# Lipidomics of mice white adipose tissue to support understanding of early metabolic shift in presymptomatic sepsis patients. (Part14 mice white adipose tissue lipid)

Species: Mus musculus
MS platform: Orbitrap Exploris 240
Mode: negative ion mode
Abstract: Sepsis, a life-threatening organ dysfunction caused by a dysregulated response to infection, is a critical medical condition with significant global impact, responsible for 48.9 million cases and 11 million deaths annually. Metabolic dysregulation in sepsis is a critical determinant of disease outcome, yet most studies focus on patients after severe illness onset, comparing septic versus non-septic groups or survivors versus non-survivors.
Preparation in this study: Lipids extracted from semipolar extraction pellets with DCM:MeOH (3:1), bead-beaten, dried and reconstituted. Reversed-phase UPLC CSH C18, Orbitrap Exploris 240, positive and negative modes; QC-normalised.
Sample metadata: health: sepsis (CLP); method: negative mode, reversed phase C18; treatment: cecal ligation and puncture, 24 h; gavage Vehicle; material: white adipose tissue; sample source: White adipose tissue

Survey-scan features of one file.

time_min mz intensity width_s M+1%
4.04 239.903 1.3e5 26 -
4.05 202.079 9.4e5 7 -
4.05 731.066 8.8e5 3 67
4.05 803.105 7.7e5 5 -
4.05 641.107 6.9e5 5 56
4.05 804.106 6.7e5 5 -
4.05 325.184 5.8e5 11 24
4.05 221.889 4.9e5 10 -
4.05 402.163 4.9e5 5 29
4.05 421.226 4.8e5 5 22
4.05 445.238 3.8e5 4 20
4.05 650.458 3.2e5 4 55
4.05 239.949 2.6e5 25 -
4.05 231.917 2.4e5 26 15
4.05 849.111 2.2e5 4 -
4.05 495.221 2.0e5 6 34
4.05 740.404 1.9e5 4 44
4.05 447.064 1.8e5 5 25
4.05 743.139 1.8e5 5 -
4.05 248.900 1.7e5 11 -
4.05 744.139 1.7e5 4 61
4.05 679.154 1.5e5 5 -
4.05 277.184 1.3e5 6 -
4.05 227.894 1.3e5 11 -
4.06 448.099 8.5e5 5 19
4.06 311.169 7.0e5 9 15
4.06 805.105 6.1e5 5 47
4.06 468.186 6.0e5 4 31
4.06 505.051 5.9e5 6 45
4.06 464.163 5.1e5 4 22
4.06 667.141 4.4e5 5 56
4.06 219.892 4.3e5 10 -
4.06 504.116 4.1e5 5 25
4.06 474.192 3.9e5 4 35
4.06 339.200 3.9e5 9 19
4.06 692.400 3.6e5 4 40
4.06 283.264 3.6e5 5 23
4.06 229.921 3.5e5 18 -
4.06 297.153 2.9e5 10 17
4.06 683.505 2.7e5 3 32
4.06 821.116 2.6e5 7 145
4.06 822.116 2.5e5 7 77
4.06 666.453 2.4e5 4 58
4.06 225.897 2.4e5 40 -
4.06 712.457 2.3e5 3 45
4.06 850.112 2.3e5 4 73
4.06 478.215 2.2e5 4 -
4.06 702.429 2.2e5 3 46
4.06 488.244 2.0e5 3 37
4.06 458.127 1.9e5 4 16
4.06 442.110 1.8e5 4 -
4.06 491.359 1.7e5 9 28
4.06 343.994 1.6e5 5 -
4.06 265.148 1.6e5 6 -
4.06 542.179 1.5e5 4 -
4.06 417.243 1.5e5 4 -
4.06 604.150 1.3e5 5 36
4.06 223.886 1.3e5 9 -
4.07 373.045 1.5e5 10 -
4.09 721.127 2.6e5 5 65
4.09 817.502 2.4e5 5 51
4.09 748.146 1.5e5 6 73
4.10 685.151 4.5e5 7 67
4.10 731.156 4.3e5 3 60
4.14 510.197 1.0e6 4 27
4.14 431.032 9.1e5 4 36
4.14 480.150 6.5e5 4 30
4.14 521.082 5.5e5 4 44
4.14 474.115 4.5e5 5 26
4.14 593.122 4.0e5 4 53
4.14 461.116 3.4e5 5 37
4.14 224.027 3.1e5 4 -
4.14 221.025 3.0e5 57 -
4.14 719.149 3.0e5 5 -
4.14 371.066 3.0e5 5 29
4.14 298.047 2.8e5 4 -
4.14 721.147 2.8e5 3 47
4.14 530.133 2.6e5 4 32
4.14 494.202 2.5e5 4 27
4.14 309.280 2.5e5 5 27
4.14 720.149 2.5e5 4 -
4.14 225.025 2.4e5 4 -
4.14 445.085 2.2e5 7 -
4.14 490.179 2.2e5 4 26
4.14 520.226 2.1e5 4 -
4.14 314.078 1.9e5 10 -
4.14 521.236 1.8e5 5 22
4.14 471.254 1.8e5 4 25
4.14 299.044 1.7e5 5 -
4.14 500.207 1.6e5 4 40
4.15 546.174 4.2e5 5 33
4.15 425.306 4.0e5 4 30
4.15 604.461 2.5e5 3 32
4.15 677.434 2.5e5 4 52
4.15 828.095 2.4e5 6 65
4.15 409.205 2.4e5 4 -
4.15 438.208 2.1e5 5 40
4.15 669.118 1.9e5 5 62
4.15 550.167 1.6e5 5 -
4.15 410.212 1.5e5 4 -
